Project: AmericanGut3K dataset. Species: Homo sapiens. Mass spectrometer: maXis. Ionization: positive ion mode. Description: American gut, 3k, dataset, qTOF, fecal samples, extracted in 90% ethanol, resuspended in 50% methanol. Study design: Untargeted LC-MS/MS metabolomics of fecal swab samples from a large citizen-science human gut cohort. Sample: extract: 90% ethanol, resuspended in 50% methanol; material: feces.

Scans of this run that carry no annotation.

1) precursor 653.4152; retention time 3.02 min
* 87.0442 : 49
* 89.0601 : 406
* 133.0858 : 549
* 134.0892 : 44
* 177.1127 : 227
* 221.1380 : 64
* 635.3853 : 1000
* 636.3889 : 296
* 637.3913 : 81
* 653.4161 : 985

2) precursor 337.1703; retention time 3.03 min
* 89.0602 : 164
* 133.0874 : 80
* 144.0767 : 118
* 166.0901 : 114
* 188.1030 : 98
* 233.0713 : 63
* 251.0836 : 74
* 277.0953 : 77
* 315.1607 : 132
* 337.1694 : 1000

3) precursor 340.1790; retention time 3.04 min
* 81.0684 : 12
* 89.0580 : 23
* 90.0627 : 17
* 144.0796 : 12
* 166.0900 : 24
* 188.0990 : 15
* 221.1344 : 27
* 337.6729 : 13
* 338.1720 : 35
* 340.1777 : 1000

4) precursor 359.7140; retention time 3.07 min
* 89.0601 : 1000
* 133.0868 : 724
* 144.0772 : 470
* 166.0900 : 670
* 177.1122 : 324
* 188.1032 : 405
* 210.1177 : 302
* 337.1731 : 150
* 351.2010 : 704
* 351.7015 : 191

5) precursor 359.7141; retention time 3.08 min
* 89.0603 : 1000
* 133.0868 : 599
* 144.0769 : 368
* 166.0907 : 582
* 177.1128 : 206
* 188.1040 : 601
* 210.1176 : 227
* 254.1429 : 147
* 351.2011 : 394
* 351.7016 : 180

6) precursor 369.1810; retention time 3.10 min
* 87.0449 : 77
* 89.0541 : 88
* 133.0810 : 85
* 138.0835 : 69
* 165.0550 : 63
* 277.0959 : 76
* 341.0665 : 94
* 367.1787 : 88
* 367.6683 : 112
* 369.1837 : 1000

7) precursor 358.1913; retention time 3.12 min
* 89.0602 : 1000
* 133.0850 : 713
* 166.0924 : 311
* 177.1126 : 378
* 188.1049 : 374
* 199.1252 : 182
* 210.1142 : 271
* 232.1291 : 218
* 340.2069 : 244
* 340.7126 : 202

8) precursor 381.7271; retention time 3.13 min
* 89.0600 : 1000
* 133.0858 : 868
* 144.0768 : 396
* 166.0910 : 413
* 177.1120 : 384
* 188.1034 : 292
* 210.1157 : 176
* 221.1401 : 202
* 232.1314 : 217
* 373.2148 : 216

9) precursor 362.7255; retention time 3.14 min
* 80.0550 : 155
* 89.0598 : 834
* 102.0668 : 179
* 124.0808 : 269
* 133.0858 : 1000
* 146.0952 : 97
* 155.0999 : 238
* 177.1121 : 453
* 199.1245 : 115
* 221.1390 : 95

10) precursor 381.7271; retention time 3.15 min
* 89.0596 : 1000
* 133.0857 : 815
* 144.0772 : 500
* 166.0900 : 474
* 177.1116 : 430
* 188.1035 : 539
* 210.1165 : 294
* 232.1281 : 355
* 254.1452 : 211
* 373.2134 : 601

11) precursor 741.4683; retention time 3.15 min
* 87.0427 : 62
* 89.0600 : 707
* 131.0698 : 50
* 133.0850 : 639
* 175.0965 : 68
* 177.1124 : 214
* 221.1383 : 88
* 723.4362 : 631
* 724.4372 : 110
* 741.4695 : 1000

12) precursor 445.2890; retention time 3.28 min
* 89.0597 : 1000
* 133.0854 : 745
* 177.1125 : 421
* 188.1034 : 421
* 254.1434 : 309
* 428.2645 : 433
* 436.7762 : 258
* 439.2534 : 397
* 443.2370 : 577
* 443.7393 : 255

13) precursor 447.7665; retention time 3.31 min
* 89.0598 : 1000
* 133.0855 : 930
* 144.0773 : 399
* 166.0902 : 464
* 177.1115 : 657
* 188.1035 : 733
* 221.1369 : 538
* 254.1460 : 428
* 428.2602 : 432
* 439.2560 : 751

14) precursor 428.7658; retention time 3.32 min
* 80.0547 : 212
* 89.0604 : 1000
* 102.0691 : 172
* 124.0798 : 136
* 133.0858 : 917
* 142.0902 : 128
* 155.0971 : 581
* 175.0954 : 105
* 177.1107 : 400
* 199.1280 : 242

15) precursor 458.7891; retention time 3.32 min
* 89.0599 : 1000
* 133.0857 : 736
* 155.1001 : 223
* 166.0913 : 198
* 177.1109 : 692
* 188.1057 : 128
* 199.1261 : 191
* 221.1375 : 257
* 243.1512 : 204
* 457.2344 : 850

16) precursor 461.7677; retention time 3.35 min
* 89.0596 : 1000
* 124.0803 : 115
* 131.0688 : 181
* 133.0854 : 586
* 155.1003 : 93
* 166.0907 : 253
* 177.1106 : 452
* 188.1032 : 189
* 210.1187 : 117
* 221.1402 : 254

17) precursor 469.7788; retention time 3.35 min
* 89.0603 : 876
* 133.0852 : 1000
* 166.0892 : 354
* 177.1129 : 637
* 188.1029 : 320
* 210.1162 : 313
* 232.1292 : 250
* 458.7890 : 309
* 461.2684 : 677
* 461.7692 : 266

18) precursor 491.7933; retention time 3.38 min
* 89.0595 : 930
* 133.0855 : 1000
* 166.0899 : 556
* 177.1122 : 539
* 188.1026 : 578
* 210.1155 : 340
* 480.8002 : 478
* 483.2815 : 942
* 483.7828 : 334
* 491.7934 : 307

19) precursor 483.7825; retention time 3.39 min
* 89.0592 : 642
* 102.0687 : 135
* 133.0856 : 1000
* 144.0774 : 246
* 166.0931 : 156
* 177.1111 : 548
* 188.1039 : 278
* 199.1261 : 167
* 210.1170 : 266
* 243.1517 : 141

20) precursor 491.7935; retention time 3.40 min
* 89.0593 : 679
* 133.0859 : 1000
* 144.0766 : 250
* 177.1107 : 474
* 188.1024 : 534
* 210.1158 : 287
* 221.1403 : 291
* 232.1309 : 397
* 483.2831 : 326
* 483.7755 : 254

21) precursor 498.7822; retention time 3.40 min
* 89.0605 : 938
* 102.0683 : 467
* 103.0358 : 642
* 133.0850 : 1000
* 147.0662 : 547
* 177.1115 : 608
* 199.1274 : 642
* 221.1362 : 623
* 243.1483 : 420
* 497.1959 : 500

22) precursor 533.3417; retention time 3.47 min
* 89.0607 : 580
* 133.0855 : 1000
* 177.1127 : 460
* 188.1031 : 367
* 254.1425 : 200
* 524.8292 : 242
* 525.3319 : 372
* 527.3036 : 346
* 527.8077 : 219
* 531.2906 : 174

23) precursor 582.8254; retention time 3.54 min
* 89.0594 : 558
* 133.0851 : 346
* 144.0783 : 194
* 177.1114 : 247
* 188.1037 : 173
* 571.3331 : 449
* 579.8464 : 391
* 580.3479 : 291
* 580.8439 : 229
* 582.8250 : 1000

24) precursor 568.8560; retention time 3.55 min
* 89.0607 : 1000
* 133.0836 : 875
* 144.0773 : 220
* 177.1120 : 927
* 199.1289 : 281
* 221.1418 : 292
* 243.1523 : 351
* 254.1445 : 234
* 265.1647 : 315
* 567.2983 : 422

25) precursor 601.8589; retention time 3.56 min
* 89.0599 : 448
* 133.0852 : 775
* 177.1115 : 420
* 221.1351 : 262
* 590.8698 : 293
* 591.3665 : 445
* 593.3496 : 430
* 593.8489 : 444
* 599.3829 : 459
* 601.8574 : 1000

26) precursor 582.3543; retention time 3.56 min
* 89.0602 : 791
* 102.0670 : 162
* 124.0839 : 164
* 133.0855 : 1000
* 155.0985 : 239
* 177.1123 : 465
* 221.1373 : 183
* 243.1551 : 198
* 265.1656 : 140
* 579.8535 : 141

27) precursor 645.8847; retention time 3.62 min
* 89.0590 : 187
* 133.0857 : 490
* 177.1123 : 242
* 634.8892 : 184
* 635.3944 : 153
* 637.3713 : 314
* 637.8734 : 141
* 643.4095 : 373
* 643.9126 : 383
* 645.8882 : 1000

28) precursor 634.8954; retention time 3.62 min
* 89.0593 : 1000
* 124.0806 : 265
* 133.0867 : 846
* 177.1140 : 476
* 188.1055 : 229
* 221.1392 : 371
* 265.1672 : 280
* 631.8670 : 225
* 633.3373 : 522
* 634.8995 : 297

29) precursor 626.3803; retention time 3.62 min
* 89.0602 : 359
* 133.0869 : 329
* 177.1113 : 214
* 199.1259 : 105
* 221.1399 : 142
* 243.1569 : 67
* 623.0307 : 1000
* 623.8720 : 90
* 624.0297 : 219
* 624.3848 : 75

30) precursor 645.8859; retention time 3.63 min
* 89.0596 : 408
* 133.0869 : 477
* 177.1127 : 353
* 254.1435 : 163
* 634.8925 : 310
* 635.3947 : 241
* 637.3761 : 238
* 643.4115 : 423
* 643.9111 : 235
* 645.8854 : 1000

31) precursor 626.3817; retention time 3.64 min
* 87.0452 : 142
* 89.0595 : 217
* 133.0869 : 165
* 199.1273 : 78
* 247.9356 : 72
* 541.0098 : 85
* 622.0316 : 91
* 622.9783 : 108
* 623.0319 : 1000
* 624.0351 : 424

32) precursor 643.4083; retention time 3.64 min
* 89.0597 : 597
* 133.0855 : 1000
* 177.1141 : 286
* 199.1232 : 164
* 320.1835 : 231
* 634.8967 : 774
* 635.4062 : 305
* 637.8567 : 180
* 640.3634 : 199
* 643.4092 : 838

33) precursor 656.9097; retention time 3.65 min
* 87.0451 : 235
* 89.0607 : 1000
* 131.0701 : 173
* 133.0873 : 729
* 155.0985 : 173
* 177.1118 : 440
* 188.1041 : 378
* 648.4075 : 176
* 653.3842 : 170
* 655.3549 : 465

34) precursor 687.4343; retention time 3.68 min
* 89.0596 : 663
* 133.0857 : 344
* 144.0787 : 209
* 177.1144 : 260
* 351.7027 : 193
* 592.2096 : 158
* 678.9175 : 366
* 679.4301 : 293
* 681.4023 : 322
* 687.4404 : 1000

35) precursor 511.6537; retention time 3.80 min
* 89.0608 : 350
* 133.0867 : 562
* 146.0936 : 143
* 166.0917 : 161
* 175.0968 : 145
* 177.1121 : 504
* 210.0964 : 147
* 215.1294 : 1000
* 221.1335 : 180
* 497.2917 : 244

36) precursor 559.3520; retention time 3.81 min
* 89.0606 : 91
* 133.0851 : 68
* 215.1279 : 1000
* 259.1544 : 147
* 303.1806 : 126
* 347.2060 : 52
* 523.3102 : 162
* 524.3125 : 69
* 541.3186 : 230
* 559.3514 : 200

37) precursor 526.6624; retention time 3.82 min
* 80.0553 : 295
* 87.0424 : 266
* 89.0595 : 924
* 133.0869 : 1000
* 146.0923 : 316
* 166.0899 : 257
* 177.1152 : 482
* 215.1257 : 441
* 221.1376 : 266
* 243.1443 : 260

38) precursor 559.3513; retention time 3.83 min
* 89.0604 : 197
* 133.0857 : 208
* 177.1127 : 194
* 215.1271 : 1000
* 216.1314 : 147
* 259.1538 : 196
* 303.1824 : 153
* 523.3124 : 330
* 541.3247 : 381
* 559.3574 : 182

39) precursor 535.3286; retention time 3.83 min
* 89.0589 : 671
* 102.0684 : 415
* 111.0724 : 195
* 133.0833 : 506
* 146.0924 : 261
* 177.1136 : 1000
* 221.1358 : 263
* 232.1290 : 154
* 254.1451 : 179
* 533.2599 : 610

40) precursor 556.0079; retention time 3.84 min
* 89.0599 : 435
* 124.0834 : 140
* 133.0836 : 372
* 177.1122 : 342
* 215.1274 : 1000
* 216.1300 : 138
* 221.1369 : 151
* 259.1519 : 139
* 523.3132 : 158
* 541.3208 : 229

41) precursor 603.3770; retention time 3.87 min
* 133.0858 : 77
* 215.1286 : 1000
* 216.1339 : 117
* 259.1543 : 215
* 303.1821 : 126
* 347.2060 : 59
* 567.3351 : 125
* 568.3381 : 59
* 585.3546 : 209
* 603.3781 : 151

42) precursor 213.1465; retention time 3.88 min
* 84.9587 : 74
* 137.1001 : 94
* 162.0140 : 69
* 189.9267 : 59
* 192.0836 : 74
* 194.0460 : 72
* 198.0811 : 84
* 199.0595 : 59
* 201.0862 : 111
* 213.1449 : 1000

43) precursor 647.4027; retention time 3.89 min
* 89.0598 : 102
* 133.0852 : 95
* 215.1282 : 1000
* 216.1336 : 124
* 259.1514 : 191
* 303.1787 : 121
* 611.3769 : 121
* 629.3726 : 115
* 630.3815 : 73
* 647.4068 : 297

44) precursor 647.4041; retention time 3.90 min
* 89.0599 : 122
* 133.0852 : 109
* 197.1171 : 80
* 215.1278 : 1000
* 216.1303 : 134
* 259.1512 : 174
* 303.1789 : 142
* 611.3592 : 95
* 629.3688 : 178
* 647.4051 : 278

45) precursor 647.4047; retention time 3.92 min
* 89.0601 : 100
* 133.0852 : 79
* 197.1160 : 131
* 215.1282 : 1000
* 216.1322 : 105
* 259.1575 : 217
* 303.1817 : 83
* 611.3611 : 90
* 629.3666 : 98
* 647.4059 : 257

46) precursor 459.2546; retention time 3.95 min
* 80.0532 : 66
* 87.0436 : 81
* 159.0984 : 77
* 201.1107 : 73
* 207.9480 : 103
* 238.1204 : 71
* 328.8734 : 81
* 451.2012 : 68
* 457.2418 : 73
* 459.2553 : 1000

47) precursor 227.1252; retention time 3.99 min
* 84.9590 : 78
* 113.0736 : 61
* 119.9512 : 70
* 121.1077 : 140
* 133.1010 : 67
* 136.1244 : 106
* 143.9668 : 78
* 163.0244 : 73
* 163.1454 : 59
* 227.1249 : 1000

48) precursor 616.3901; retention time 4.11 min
* 133.0877 : 299
* 204.9716 : 224
* 229.1457 : 1000
* 230.1435 : 269
* 245.9378 : 354
* 273.1729 : 251
* 289.9431 : 219
* 581.3636 : 211
* 599.3776 : 286
* 616.3984 : 784

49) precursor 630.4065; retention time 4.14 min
* 133.0877 : 180
* 155.1007 : 91
* 175.1006 : 84
* 177.1122 : 216
* 199.1015 : 82
* 199.1337 : 1000
* 200.1372 : 195
* 595.3646 : 140
* 596.3885 : 87
* 630.4104 : 759

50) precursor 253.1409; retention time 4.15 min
* 81.0689 : 86
* 117.0670 : 86
* 121.1021 : 147
* 137.9607 : 77
* 163.0824 : 77
* 192.1156 : 83
* 201.0601 : 93
* 201.9045 : 115
* 222.0790 : 137
* 253.1424 : 1000

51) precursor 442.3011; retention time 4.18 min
* 133.0840 : 48
* 143.1047 : 1000
* 144.1089 : 137
* 146.0986 : 57
* 177.1138 : 54
* 301.2369 : 45
* 398.0371 : 48
* 425.2711 : 291
* 440.2403 : 54
* 442.3000 : 211

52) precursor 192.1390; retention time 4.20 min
* 107.9633 : 118
* 119.0489 : 182
* 120.0523 : 68
* 123.0473 : 79
* 149.0096 : 79
* 149.1884 : 71
* 153.0486 : 88
* 168.9479 : 85
* 171.0677 : 103
* 192.1397 : 1000

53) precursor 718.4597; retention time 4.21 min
* 133.0727 : 62
* 196.9352 : 43
* 199.1313 : 1000
* 200.1334 : 97
* 205.1418 : 45
* 213.9735 : 42
* 301.8716 : 43
* 397.9397 : 49
* 684.4282 : 78
* 718.4623 : 538

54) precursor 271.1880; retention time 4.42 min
* 81.0690 : 93
* 111.0800 : 73
* 116.9888 : 80
* 171.1343 : 60
* 201.0129 : 68
* 209.0531 : 83
* 228.1064 : 65
* 230.2415 : 78
* 261.9845 : 65
* 271.1891 : 1000

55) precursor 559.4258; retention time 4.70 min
* 99.0812 : 194
* 117.0908 : 753
* 164.0347 : 154
* 175.1335 : 538
* 217.1574 : 132
* 233.1753 : 209
* 541.3943 : 1000
* 542.4019 : 258
* 557.3173 : 182
* 559.4308 : 344

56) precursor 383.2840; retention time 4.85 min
* 171.1378 : 1000
* 172.1417 : 137
* 365.2532 : 136
* 366.2528 : 26

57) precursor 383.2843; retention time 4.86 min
* 171.1381 : 1000
* 172.1418 : 142
* 365.2528 : 122
* 366.2510 : 20

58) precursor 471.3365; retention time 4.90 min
* 89.0598 : 42
* 133.0868 : 36
* 171.1380 : 1000
* 172.1414 : 114
* 453.3053 : 172
* 454.3094 : 71
* 471.3344 : 43

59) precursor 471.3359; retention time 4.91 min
* 89.0596 : 27
* 133.0868 : 31
* 171.1381 : 1000
* 172.1416 : 109
* 177.1111 : 21
* 453.3057 : 183
* 454.3087 : 57
* 471.3362 : 39

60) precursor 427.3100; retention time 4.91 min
* 89.0604 : 26
* 171.1381 : 1000
* 172.1419 : 134
* 409.2801 : 199
* 410.2883 : 34

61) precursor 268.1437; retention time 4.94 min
* 89.0619 : 43
* 163.0256 : 47
* 171.1379 : 189
* 183.0781 : 95
* 205.0901 : 48
* 207.0546 : 75
* 233.0700 : 79
* 246.1245 : 61
* 251.0809 : 63
* 268.1442 : 1000

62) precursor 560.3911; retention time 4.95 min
* 89.0598 : 42
* 133.0857 : 68
* 171.1381 : 1000
* 172.1414 : 109
* 177.1122 : 31
* 541.3578 : 281
* 542.3614 : 69
* 543.3657 : 21
* 558.3843 : 607
* 560.3925 : 40

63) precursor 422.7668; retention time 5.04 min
* 89.0568 : 66
* 127.1128 : 64
* 133.0839 : 120
* 171.1384 : 1000
* 172.1439 : 193
* 177.1105 : 62
* 188.1040 : 56
* 221.1450 : 50
* 303.1665 : 52
* 410.1683 : 66

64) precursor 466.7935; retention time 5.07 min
* 89.0615 : 50
* 133.0842 : 111
* 155.1030 : 77
* 171.1388 : 1000
* 172.1424 : 85
* 295.1790 : 56
* 373.1320 : 68
* 407.2044 : 96
* 409.1520 : 87
* 466.7966 : 45

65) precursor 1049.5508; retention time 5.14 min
* 129.0559 : 616
* 147.0663 : 681
* 273.0956 : 374
* 273.2242 : 681
* 309.1182 : 1000
* 343.1325 : 332
* 417.3370 : 695
* 418.3421 : 401
* 579.3911 : 413
* 725.4553 : 381

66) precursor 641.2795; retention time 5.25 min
* 89.0612 : 69
* 171.1152 : 67
* 199.1493 : 168
* 259.1706 : 89
* 323.2638 : 118
* 521.2350 : 90
* 581.2568 : 135
* 638.2807 : 86
* 639.3019 : 356
* 641.2799 : 1000

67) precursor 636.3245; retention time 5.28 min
* 117.0679 : 223
* 199.1494 : 1000
* 257.1920 : 354
* 258.1948 : 162
* 259.1667 : 202
* 260.1703 : 155
* 559.2719 : 544
* 560.2809 : 298
* 577.2579 : 143
* 579.2767 : 392

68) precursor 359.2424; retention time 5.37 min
* 93.0742 : 68
* 139.1132 : 78
* 168.1050 : 60
* 247.1697 : 78
* 249.1882 : 66
* 321.1906 : 76
* 345.1879 : 74
* 357.1470 : 676
* 357.2798 : 155
* 359.2404 : 1000

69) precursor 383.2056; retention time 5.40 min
* 170.9117 : 57
* 177.1272 : 51
* 195.1182 : 57
* 201.1638 : 69
* 207.0888 : 57
* 267.1146 : 51
* 323.1878 : 67
* 327.1287 : 61
* 354.8410 : 57
* 383.2053 : 1000

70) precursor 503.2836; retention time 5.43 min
* 117.0568 : 55
* 187.1484 : 105
* 192.1152 : 58
* 201.1650 : 67
* 279.2344 : 75
* 337.1871 : 89
* 427.2345 : 99
* 441.1612 : 82
* 500.2395 : 134
* 503.2858 : 1000

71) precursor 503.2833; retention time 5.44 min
* 119.0844 : 120
* 145.0976 : 146
* 187.1581 : 170
* 199.1226 : 91
* 261.1859 : 103
* 315.1921 : 103
* 427.2254 : 129
* 440.1654 : 132
* 459.1605 : 136
* 503.2882 : 1000

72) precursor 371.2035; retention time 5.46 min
* 91.0535 : 24
* 149.0979 : 28
* 225.1724 : 24
* 305.1808 : 32
* 311.2128 : 36
* 340.3680 : 38
* 353.8584 : 25
* 367.1549 : 32
* 369.2230 : 48
* 371.2048 : 1000

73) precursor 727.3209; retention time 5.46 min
* 133.0870 : 145
* 171.1370 : 126
* 225.1607 : 199
* 285.1807 : 262
* 376.2559 : 208
* 665.3335 : 168
* 667.2889 : 378
* 668.2957 : 150
* 725.3334 : 1000
* 727.3145 : 596

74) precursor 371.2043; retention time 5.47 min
* 84.0862 : 26
* 121.0380 : 35
* 206.1635 : 33
* 222.0893 : 41
* 251.1174 : 30
* 252.1063 : 40
* 269.1824 : 37
* 298.3593 : 38
* 353.6877 : 36
* 371.2031 : 1000

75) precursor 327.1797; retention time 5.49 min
* 107.0847 : 63
* 121.0642 : 45
* 121.1022 : 49
* 137.0085 : 52
* 149.1365 : 62
* 163.1503 : 48
* 177.0941 : 52
* 207.9992 : 48
* 241.1003 : 45
* 327.1783 : 1000

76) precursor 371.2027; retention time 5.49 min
* 121.0630 : 115
* 259.0822 : 91
* 261.2299 : 51
* 268.9340 : 54
* 281.1276 : 61
* 290.9619 : 57
* 331.0821 : 59
* 337.2825 : 54
* 367.1518 : 61
* 371.2026 : 1000

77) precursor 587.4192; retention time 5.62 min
* 89.0599 : 50
* 133.0858 : 52
* 177.1124 : 27
* 199.1693 : 1000
* 200.1722 : 120
* 569.3895 : 209
* 570.3917 : 70
* 587.4189 : 192

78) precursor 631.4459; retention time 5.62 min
* 89.0604 : 55
* 133.0858 : 62
* 177.1113 : 25
* 199.1696 : 1000
* 200.1731 : 139
* 613.4179 : 127
* 614.4190 : 47
* 631.4456 : 187

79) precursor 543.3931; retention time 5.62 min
* 89.0599 : 25
* 133.0867 : 48
* 199.1695 : 1000
* 200.1728 : 128
* 525.3638 : 153
* 526.3671 : 45
* 543.3925 : 91

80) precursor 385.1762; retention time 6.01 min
* 91.0540 : 54
* 119.0850 : 64
* 130.0856 : 53
* 165.0908 : 50
* 165.1280 : 45
* 323.2082 : 40
* 360.2353 : 54
* 383.2047 : 40
* 383.2588 : 48
* 385.1797 : 1000

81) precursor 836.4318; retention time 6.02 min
* 131.0855 : 201
* 159.1185 : 367
* 167.0826 : 241
* 279.2120 : 1000
* 339.2282 : 382
* 479.2714 : 194
* 599.3128 : 260
* 759.3812 : 398
* 779.4038 : 298
* 781.3563 : 687

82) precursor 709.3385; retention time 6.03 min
* 121.1029 : 85
* 133.0843 : 179
* 327.2353 : 134
* 361.7302 : 81
* 469.2496 : 81
* 529.2777 : 153
* 589.3067 : 82
* 707.3616 : 85
* 707.4258 : 294
* 709.3445 : 1000

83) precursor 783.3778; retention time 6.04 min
* 133.0859 : 187
* 543.2822 : 247
* 663.3311 : 242
* 721.3671 : 184
* 723.3654 : 276
* 724.3587 : 174
* 779.3907 : 179
* 781.4046 : 1000
* 781.5511 : 187
* 783.3763 : 721

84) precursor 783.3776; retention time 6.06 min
* 342.2578 : 140
* 483.2660 : 207
* 603.3128 : 230
* 722.3809 : 152
* 723.3665 : 237
* 724.3872 : 170
* 780.5412 : 212
* 781.3969 : 1000
* 781.5095 : 193
* 783.3795 : 816

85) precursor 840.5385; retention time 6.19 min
* 133.0854 : 20
* 227.2014 : 48
* 228.2024 : 29
* 639.3545 : 25
* 836.5872 : 30
* 837.5042 : 53
* 837.5941 : 17
* 838.0103 : 48
* 838.5051 : 29
* 840.5383 : 1000

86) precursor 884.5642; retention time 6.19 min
* 227.2015 : 58
* 228.2062 : 41
* 229.2081 : 16
* 683.3812 : 17
* 880.6142 : 67
* 881.5275 : 32
* 881.6115 : 18
* 882.0327 : 32
* 882.5322 : 16
* 884.5637 : 1000

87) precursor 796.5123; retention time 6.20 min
* 227.2015 : 33
* 228.2048 : 26
* 229.2063 : 12
* 595.3323 : 19
* 792.5599 : 26
* 793.4794 : 39
* 793.9778 : 35
* 794.4768 : 16
* 796.5133 : 1000

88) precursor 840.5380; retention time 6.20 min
* 227.2010 : 44
* 228.2051 : 30
* 639.3549 : 22
* 836.5832 : 43
* 837.5065 : 18
* 837.5898 : 23
* 838.0061 : 21
* 840.5378 : 1000

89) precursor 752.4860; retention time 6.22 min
* 227.2007 : 29
* 228.2043 : 21
* 551.3047 : 29
* 748.5303 : 14
* 749.4500 : 19
* 749.9512 : 17
* 752.4860 : 1000

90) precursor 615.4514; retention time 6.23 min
* 89.0602 : 45
* 133.0857 : 51
* 177.1120 : 23
* 227.2009 : 1000
* 228.2041 : 139
* 597.4213 : 133
* 598.4250 : 51
* 615.4516 : 149

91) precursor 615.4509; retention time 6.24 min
* 89.0600 : 37
* 133.0858 : 52
* 177.1121 : 30
* 227.2008 : 1000
* 228.2040 : 143
* 597.4213 : 198
* 598.4243 : 63
* 615.4510 : 205

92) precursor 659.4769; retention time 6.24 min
* 89.0599 : 54
* 133.0857 : 61
* 177.1120 : 25
* 227.2010 : 1000
* 228.2042 : 151
* 641.4467 : 103
* 642.4509 : 36
* 659.4778 : 170

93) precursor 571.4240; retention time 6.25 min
* 89.0599 : 39
* 133.0859 : 36
* 227.2009 : 1000
* 228.2041 : 160
* 553.3948 : 144
* 554.3989 : 47
* 571.4254 : 86

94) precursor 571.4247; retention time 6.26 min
* 89.0602 : 35
* 133.0859 : 40
* 177.1124 : 23
* 227.2007 : 1000
* 228.2040 : 147
* 553.3951 : 214
* 554.3991 : 66
* 571.4243 : 134

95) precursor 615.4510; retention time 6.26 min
* 89.0602 : 47
* 133.0859 : 47
* 177.1118 : 21
* 227.2008 : 1000
* 228.2040 : 152
* 597.4213 : 142
* 598.4225 : 51
* 615.4504 : 151

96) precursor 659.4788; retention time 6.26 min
* 89.0602 : 36
* 133.0865 : 59
* 177.1124 : 22
* 227.2009 : 1000
* 228.2042 : 156
* 597.4227 : 23
* 641.4482 : 113
* 642.4509 : 41
* 659.4777 : 177

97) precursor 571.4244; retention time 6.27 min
* 89.0599 : 33
* 133.0858 : 39
* 227.2009 : 1000
* 228.2043 : 147
* 553.3957 : 166
* 554.3980 : 55
* 571.4250 : 104

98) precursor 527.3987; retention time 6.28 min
* 89.0600 : 27
* 133.0864 : 32
* 227.2009 : 1000
* 228.2042 : 158
* 509.3692 : 153
* 510.3719 : 52
* 527.3993 : 55

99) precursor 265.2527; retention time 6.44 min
* 81.0719 : 168
* 83.0853 : 273
* 95.0866 : 190
* 97.1017 : 166
* 121.0999 : 113
* 123.1164 : 161
* 135.1170 : 252
* 247.2410 : 599
* 248.2453 : 115
* 265.2542 : 1000

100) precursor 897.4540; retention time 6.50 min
* 597.3421 : 123
* 717.3666 : 84
* 837.4246 : 295
* 838.4255 : 92
* 893.5533 : 163
* 893.6055 : 93
* 894.4509 : 87
* 894.5793 : 191
* 895.4694 : 531
* 897.4503 : 1000

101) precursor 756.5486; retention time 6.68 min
* 89.0618 : 180
* 199.1345 : 165
* 307.2659 : 346
* 325.2722 : 497
* 573.3410 : 178
* 693.3796 : 161
* 753.4094 : 951
* 753.4888 : 205
* 754.4117 : 481
* 756.5486 : 1000

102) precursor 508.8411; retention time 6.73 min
* 89.0617 : 67
* 133.0861 : 125
* 142.0275 : 53
* 255.2325 : 1000
* 256.2366 : 211
* 265.1615 : 44
* 293.2106 : 50
* 447.2664 : 44
* 500.3355 : 80
* 507.2931 : 142

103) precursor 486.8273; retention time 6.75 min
* 89.0603 : 98
* 95.0852 : 43
* 109.1010 : 43
* 133.0872 : 92
* 177.1111 : 51
* 211.2065 : 48
* 255.2316 : 1000
* 256.2353 : 274
* 478.3136 : 63
* 485.3072 : 115

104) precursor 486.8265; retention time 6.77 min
* 89.0598 : 43
* 133.0852 : 153
* 177.1113 : 39
* 211.2073 : 55
* 232.1331 : 37
* 255.2318 : 1000
* 256.2349 : 176
* 478.3173 : 59
* 478.8161 : 32
* 485.3086 : 91

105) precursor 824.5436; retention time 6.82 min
* 255.2310 : 26
* 256.2338 : 31
* 257.2414 : 15
* 595.3300 : 12
* 820.5910 : 38
* 821.5970 : 17
* 824.5430 : 1000

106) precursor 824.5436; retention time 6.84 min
* 255.2330 : 39
* 256.2346 : 26
* 257.2393 : 17
* 595.3301 : 27
* 820.5895 : 36
* 821.5947 : 21
* 824.5435 : 1000

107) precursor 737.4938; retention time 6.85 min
* 735.4872 : 1000
* 737.4931 : 107

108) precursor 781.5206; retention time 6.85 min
* 779.5138 : 1000
* 781.5206 : 107

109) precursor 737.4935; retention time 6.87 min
* 735.4871 : 1000
* 737.4934 : 108

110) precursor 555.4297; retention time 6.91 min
* 89.0595 : 21
* 133.0857 : 24
* 255.2320 : 1000
* 256.2356 : 186
* 257.2383 : 22
* 537.4003 : 168
* 538.4027 : 57
* 555.4305 : 76

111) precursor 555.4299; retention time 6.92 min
* 89.0605 : 22
* 133.0861 : 27
* 255.2323 : 1000
* 256.2357 : 189
* 537.4003 : 167
* 538.4032 : 52
* 555.4290 : 70

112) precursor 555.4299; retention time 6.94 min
* 89.0600 : 25
* 133.0863 : 29
* 255.2321 : 1000
* 256.2357 : 161
* 537.4006 : 178
* 538.4039 : 60
* 555.4289 : 72

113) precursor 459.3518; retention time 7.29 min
* 81.0708 : 63
* 165.0928 : 115
* 205.1194 : 156
* 223.1777 : 69
* 227.1462 : 71
* 297.2305 : 81
* 395.3332 : 88
* 414.3508 : 67
* 441.3279 : 178
* 457.3540 : 1000

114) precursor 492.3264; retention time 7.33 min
* 89.0590 : 93
* 109.1053 : 35
* 133.0847 : 82
* 166.0951 : 42
* 171.1397 : 154
* 232.1261 : 50
* 239.2359 : 85
* 283.2647 : 1000
* 284.2716 : 139
* 489.2874 : 55

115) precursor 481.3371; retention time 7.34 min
* 89.0596 : 186
* 133.0855 : 219
* 155.0948 : 21
* 177.1117 : 109
* 221.1364 : 62
* 239.2407 : 25
* 283.2633 : 1000
* 284.2678 : 167
* 285.2705 : 38
* 479.3191 : 39

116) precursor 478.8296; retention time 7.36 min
* 89.0593 : 179
* 95.0875 : 30
* 109.1034 : 28
* 133.0851 : 162
* 177.1147 : 41
* 239.2378 : 48
* 283.2628 : 1000
* 284.2647 : 154
* 285.2645 : 32
* 470.3013 : 42

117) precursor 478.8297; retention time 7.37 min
* 83.0886 : 35
* 85.1006 : 29
* 89.0607 : 135
* 133.0845 : 131
* 166.0987 : 30
* 177.1062 : 42
* 239.2345 : 56
* 283.2617 : 1000
* 284.2672 : 254
* 285.2702 : 36

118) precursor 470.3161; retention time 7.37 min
* 85.0993 : 31
* 89.0580 : 35
* 95.0866 : 66
* 133.0862 : 73
* 144.0755 : 35
* 166.0916 : 31
* 239.2339 : 46
* 283.2634 : 1000
* 284.2656 : 178
* 470.3186 : 77
